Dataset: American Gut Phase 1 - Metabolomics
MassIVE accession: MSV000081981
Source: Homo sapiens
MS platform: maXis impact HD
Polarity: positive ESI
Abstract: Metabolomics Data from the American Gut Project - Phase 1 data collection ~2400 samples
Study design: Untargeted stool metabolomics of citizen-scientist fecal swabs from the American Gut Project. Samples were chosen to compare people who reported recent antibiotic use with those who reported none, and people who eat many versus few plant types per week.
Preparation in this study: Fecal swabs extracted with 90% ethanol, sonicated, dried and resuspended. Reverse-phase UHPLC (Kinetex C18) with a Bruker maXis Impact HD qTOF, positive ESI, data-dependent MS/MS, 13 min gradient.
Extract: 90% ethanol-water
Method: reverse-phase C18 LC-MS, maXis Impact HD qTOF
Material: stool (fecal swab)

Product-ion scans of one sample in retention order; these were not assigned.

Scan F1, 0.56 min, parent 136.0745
(91.052 110)
(94.040 95)
(112.082 79)
(119.047 315)
(136.073 1000)

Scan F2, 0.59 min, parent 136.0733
(91.053 284)
(113.065 66)
(118.064 54)
(119.048 278)
(136.076 1000)

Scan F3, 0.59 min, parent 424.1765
(110.066 49)
(119.046 51)
(127.088 56)
(136.073 184)
(163.018 43)
(165.051 429)
(181.095 49)
(182.079 1000)
(183.021 60)
(183.082 60)
(185.095 51)
(210.009 47)
(225.084 248)
(226.011 64)
(239.010 62)
(243.094 502)
(244.101 47)
(268.050 75)
(277.059 49)
(295.087 45)
(302.112 58)
(304.811 64)
(306.091 73)
(317.066 49)
(318.976 49)
(350.135 56)
(354.078 45)
(422.213 135)

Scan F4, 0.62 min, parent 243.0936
(84.043 65)
(86.059 261)
(126.011 248)
(141.065 42)
(144.024 49)
(156.025 23)
(169.095 43)
(197.091 335)
(198.095 56)
(225.086 1000)
(225.125 33)
(226.090 89)
(227.059 31)
(243.095 306)

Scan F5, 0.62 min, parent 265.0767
(88.039 24)
(109.103 37)
(122.070 1000)
(123.074 160)
(126.040 23)
(127.038 51)
(129.100 29)
(144.045 300)
(145.052 37)
(150.078 41)
(155.093 36)
(156.099 34)
(169.991 46)
(175.006 37)
(202.093 29)
(237.140 23)
(241.052 51)
(246.137 53)
(265.079 632)

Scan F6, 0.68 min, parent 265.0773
(81.042 38)
(98.021 38)
(119.044 28)
(122.071 755)
(123.075 53)
(132.107 24)
(144.048 74)
(145.059 26)
(161.059 40)
(163.088 28)
(182.011 46)
(184.044 25)
(199.102 37)
(203.136 21)
(204.125 28)
(220.137 31)
(221.161 27)
(229.077 26)
(239.144 31)
(246.130 36)
(253.107 22)
(265.078 1000)

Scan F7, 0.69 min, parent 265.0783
(90.051 37)
(97.068 36)
(98.023 25)
(98.056 37)
(99.043 40)
(116.069 50)
(118.055 47)
(121.081 62)
(122.049 36)
(122.069 789)
(136.062 31)
(144.047 215)
(145.054 37)
(149.081 33)
(173.057 42)
(174.098 57)
(177.963 26)
(185.166 37)
(201.044 25)
(217.100 62)
(218.094 40)
(221.042 43)
(221.150 34)
(228.123 28)
(237.059 33)
(247.062 39)
(265.076 1000)

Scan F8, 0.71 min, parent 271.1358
(98.058 21)
(116.071 20)
(130.082 25)
(133.049 21)
(139.047 66)
(141.062 45)
(147.110 25)
(152.990 25)
(154.963 22)
(165.101 64)
(170.068 21)
(183.114 77)
(186.076 24)
(193.061 22)
(193.099 76)
(195.078 57)
(206.103 21)
(211.034 25)
(211.106 881)
(212.108 134)
(227.144 29)
(234.155 31)
(235.061 27)
(235.121 23)
(252.141 35)
(254.112 1000)
(255.115 165)
(260.149 37)

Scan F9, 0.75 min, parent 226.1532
(84.082 15)
(125.070 168)
(126.072 16)
(129.098 15)
(136.112 15)
(154.073 61)
(167.079 18)
(181.133 58)
(182.134 26)
(191.848 15)
(208.072 16)
(209.128 695)
(210.133 64)
(226.153 1000)

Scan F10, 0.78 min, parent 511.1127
(111.027 33)
(141.994 36)
(146.079 49)
(147.992 140)
(156.113 26)
(189.089 29)
(204.006 26)
(208.038 32)
(240.899 48)
(254.160 33)
(259.085 91)
(265.094 56)
(267.049 1000)
(268.048 172)
(268.125 27)
(276.112 32)
(292.110 36)
(332.971 25)
(365.029 36)
(369.152 51)
(409.111 27)
(411.485 32)
(421.136 29)
(443.920 26)
(453.377 33)
(468.426 35)
(470.168 36)
(508.189 41)

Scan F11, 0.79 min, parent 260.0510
(86.096 45)
(90.053 43)
(95.009 64)
(95.047 29)
(98.996 40)
(106.049 33)
(107.047 48)
(114.051 29)
(125.004 234)
(126.011 1000)
(127.012 100)
(128.006 48)
(128.069 42)
(139.030 78)
(140.034 40)
(144.025 43)
(145.047 28)
(156.017 116)
(157.024 69)
(158.999 52)
(174.074 35)
(198.102 55)
(228.097 55)
(242.038 33)
(242.105 43)
(242.937 43)
(243.067 66)
(260.051 78)

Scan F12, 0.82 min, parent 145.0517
(84.958 222)
(85.011 106)
(87.022 169)
(99.076 180)
(100.076 132)
(103.999 95)
(107.044 217)
(113.028 471)
(116.023 169)
(145.048 1000)

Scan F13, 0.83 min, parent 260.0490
(110.097 37)
(114.063 36)
(125.003 193)
(126.010 1000)
(127.010 130)
(128.006 62)
(129.009 35)
(140.026 49)
(140.073 32)
(141.002 40)
(144.021 121)
(156.017 89)
(156.075 35)
(163.070 48)
(167.993 36)
(173.067 71)
(197.148 35)
(213.070 33)
(216.085 86)
(217.033 40)
(227.067 46)
(237.038 49)
(241.045 71)
(243.049 98)
(243.080 53)
(252.146 36)
(256.086 32)
(260.046 148)

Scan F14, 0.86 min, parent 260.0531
(86.099 29)
(99.000 23)
(125.002 151)
(125.066 23)
(126.011 1000)
(127.016 28)
(139.038 26)
(144.022 123)
(156.020 152)
(160.061 23)
(161.008 23)
(178.911 22)
(190.040 32)
(202.029 28)
(243.054 47)
(245.086 20)
(260.051 75)

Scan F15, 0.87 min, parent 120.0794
(93.068 43)
(96.995 103)
(99.096 49)
(120.079 1000)

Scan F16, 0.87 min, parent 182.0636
(97.969 217)
(110.075 41)
(113.960 109)
(115.974 124)
(122.059 47)
(124.936 47)
(130.076 64)
(141.957 277)
(144.013 52)
(148.073 30)
(150.052 66)
(158.970 34)
(159.969 296)
(165.041 39)
(167.044 238)
(174.061 54)
(177.979 39)
(178.996 135)
(179.965 73)
(182.064 1000)

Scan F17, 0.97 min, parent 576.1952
(141.057 75)
(195.108 70)
(223.133 80)
(227.058 65)
(234.051 50)
(286.093 62)
(296.199 52)
(299.082 60)
(302.947 55)
(304.922 52)
(306.003 60)
(308.130 65)
(327.098 70)
(365.133 55)
(406.122 57)
(413.191 52)
(416.045 60)
(422.087 57)
(463.121 90)
(476.196 52)
(480.952 57)
(488.051 62)
(501.168 50)
(519.165 180)
(521.201 57)
(561.181 52)
(562.128 60)
(576.197 1000)

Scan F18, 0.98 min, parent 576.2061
(153.022 42)
(189.085 79)
(212.069 46)
(225.094 47)
(260.990 61)
(287.146 35)
(298.090 46)
(341.153 42)
(350.887 47)
(351.020 47)
(377.105 39)
(380.125 67)
(382.028 49)
(403.112 56)
(404.052 54)
(418.113 40)
(432.681 59)
(464.999 54)
(466.965 54)
(468.227 39)
(478.564 83)
(510.925 37)
(519.176 98)
(531.008 39)
(539.132 40)
(554.160 46)
(573.246 101)
(576.205 1000)

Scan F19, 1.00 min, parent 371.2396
(81.032 90)
(118.085 407)
(125.036 90)
(128.066 110)
(137.078 60)
(145.040 87)
(161.033 127)
(166.103 83)
(182.977 77)
(192.116 103)
(195.112 163)
(241.080 93)
(243.050 73)
(243.184 87)
(253.004 57)
(254.161 1000)
(255.156 97)
(276.014 103)
(276.990 110)
(278.936 83)
(295.155 93)
(297.089 60)
(305.076 100)
(310.166 97)
(314.895 77)
(352.117 103)
(353.141 150)
(354.149 103)

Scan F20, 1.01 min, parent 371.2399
(116.073 57)
(118.084 856)
(119.095 76)
(120.089 71)
(134.060 101)
(163.000 68)
(168.061 66)
(173.086 61)
(175.151 64)
(195.114 226)
(196.104 57)
(197.115 76)
(199.072 76)
(209.092 68)
(212.989 52)
(222.018 52)
(254.161 1000)
(255.157 71)
(267.037 57)
(301.067 85)
(305.064 80)
(307.987 57)
(324.220 64)
(346.967 132)
(353.124 57)
(353.223 76)
(364.185 80)
(371.235 356)

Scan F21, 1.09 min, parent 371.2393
(79.049 47)
(89.058 100)
(116.068 57)
(118.085 478)
(123.098 55)
(128.067 55)
(133.090 53)
(150.058 51)
(169.093 51)
(174.827 59)
(182.024 42)
(195.112 176)
(195.146 55)
(198.071 47)
(201.137 66)
(208.036 74)
(210.073 49)
(211.104 47)
(237.140 42)
(254.077 47)
(254.162 1000)
(255.164 146)
(276.133 72)
(327.168 47)
(354.043 76)
(364.175 59)
(369.293 51)
(371.240 172)

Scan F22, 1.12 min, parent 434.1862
(159.013 68)
(169.096 84)
(180.154 94)
(201.073 91)
(218.096 97)
(240.937 62)
(244.146 91)
(248.121 78)
(265.110 107)
(272.113 78)
(291.131 71)
(300.058 71)
(310.020 68)
(327.073 58)
(346.078 84)
(350.218 81)
(354.914 81)
(377.115 101)
(383.054 101)
(390.155 84)
(392.173 71)
(406.184 71)
(416.191 81)
(431.237 94)
(434.186 1000)

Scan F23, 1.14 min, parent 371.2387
(97.028 52)
(97.101 63)
(116.066 52)
(118.085 345)
(156.985 79)
(167.112 52)
(173.090 52)
(184.077 60)
(195.110 280)
(196.122 54)
(197.091 42)
(228.103 38)
(254.028 36)
(254.160 1000)
(255.163 137)
(293.857 50)
(308.997 58)
(310.156 46)
(310.843 69)
(339.151 44)
(344.047 42)
(345.064 54)
(350.907 44)
(352.160 46)
(354.168 36)
(369.079 50)
(369.196 40)
(371.242 127)

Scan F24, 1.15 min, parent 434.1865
(96.044 65)
(129.135 81)
(144.064 68)
(145.042 81)
(145.151 96)
(159.061 96)
(169.100 143)
(181.031 71)
(183.130 75)
(201.128 71)
(205.143 81)
(211.018 81)
(225.092 68)
(241.159 96)
(248.000 84)
(252.181 68)
(256.007 68)
(257.150 65)
(264.020 71)
(267.185 71)
(275.090 109)
(277.122 68)
(293.095 81)
(352.143 78)
(385.004 68)
(392.180 155)
(416.170 96)
(434.189 1000)

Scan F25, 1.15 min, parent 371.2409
(118.086 355)
(140.046 55)
(143.084 57)
(153.032 64)
(164.068 64)
(171.056 57)
(177.114 46)
(187.996 60)
(194.130 57)
(195.078 85)
(195.110 417)
(196.113 53)
(199.075 60)
(227.100 158)
(229.049 85)
(233.047 64)
(254.094 69)
(254.159 1000)
(255.164 192)
(269.933 50)
(283.194 60)
(285.944 57)
(317.108 50)
(323.086 73)
(353.153 73)
(355.128 66)
(369.363 64)
(371.242 254)

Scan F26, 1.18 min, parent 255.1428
(125.069 85)
(167.117 117)
(168.120 31)
(194.126 80)
(195.112 1000)
(196.115 133)
(237.132 23)
(238.117 70)

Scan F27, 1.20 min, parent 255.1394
(125.070 32)
(167.117 145)
(168.121 23)
(194.130 63)
(195.112 1000)
(196.113 122)
(237.135 24)
(238.116 200)
(239.119 47)

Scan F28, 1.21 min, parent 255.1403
(125.069 75)
(141.021 20)
(167.115 109)
(194.128 32)
(195.111 1000)
(196.114 212)
(197.116 25)
(237.132 36)
(238.116 353)
(239.119 61)

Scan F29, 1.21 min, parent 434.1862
(127.081 84)
(147.074 95)
(169.095 185)
(179.978 66)
(182.131 58)
(183.104 159)
(190.993 72)
(194.038 58)
(227.103 72)
(240.180 90)
(244.051 58)
(257.142 75)
(272.156 61)
(277.130 145)
(304.049 98)
(308.198 84)
(313.192 66)
(315.979 72)
(322.157 64)
(323.158 110)
(326.219 61)
(328.081 116)
(336.029 75)
(341.075 55)
(393.005 66)
(414.158 61)
(432.181 61)
(434.188 1000)

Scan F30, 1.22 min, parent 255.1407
(125.068 48)
(137.165 23)
(153.069 22)
(167.115 79)
(193.096 34)
(194.131 39)
(195.112 1000)
(196.113 92)
(197.126 35)
(229.051 30)
(238.117 514)
(239.122 91)
